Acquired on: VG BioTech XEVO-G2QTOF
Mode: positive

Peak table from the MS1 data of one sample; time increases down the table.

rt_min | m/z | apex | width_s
9.89 | 147.931 | 1.9e2 | 7
9.90 | 281.243 | 2.6e2 | 4
9.90 | 279.226 | 1.3e2 | 6
9.90 | 131.534 | 2.0e2 | 5
9.91 | 277.218 | 2.6e2 | 5
9.91 | 284.912 | 1.4e2 | 8
9.94 | 94.044 | 3.1e2 | 3
9.94 | 223.986 | 2.1e2 | 4
9.94 | 153.126 | 1.3e2 | 5
9.94 | 178.990 | 1.3e2 | 6
9.94 | 381.083 | 1.7e2 | 3
9.94 | 91.500 | 1.3e2 | 5
9.95 | 112.518 | 2.8e2 | 6
9.95 | 142.116 | 1.5e2 | 3
9.96 | 283.265 | 1.9e2 | 4
9.97 | 523.373 | 2.0e2 | 1
9.97 | 255.234 | 1.7e2 | 2
9.97 | 141.982 | 3.3e2 | 8
9.97 | 223.986 | 3.3e2 | 2
9.97 | 163.041 | 1.8e2 | 2
9.98 | 421.275 | 6.3e2 | 2
9.98 | 186.984 | 2.0e2 | 3
9.98 | 140.998 | 1.8e2 | 2
9.98 | 403.263 | 1.6e2 | 2
9.98 | 470.323 | 1.5e2 | 1
9.98 | 255.226 | 1.4e2 | 1
9.98 | 484.340 | 4.1e2 | 4
9.98 | 440.278 | 1.7e2 | 2
9.98 | 477.253 | 1.4e2 | 3
9.99 | 110.018 | 2.5e2 | 1
9.99 | 477.229 | 1.3e2 | 2
9.99 | 439.288 | 2.6e2 | 4
9.99 | 90.505 | 5.6e2 | 13
9.99 | 142.119 | 2.9e2 | 1
9.99 | 256.914 | 1.3e2 | 5
10.00 | 148.059 | 1.7e2 | 2
10.00 | 128.108 | 1.5e2 | 3
10.00 | 153.129 | 1.3e2 | 1
10.00 | 121.064 | 1.3e2 | 3
10.01 | 422.270 | 2.6e2 | 2
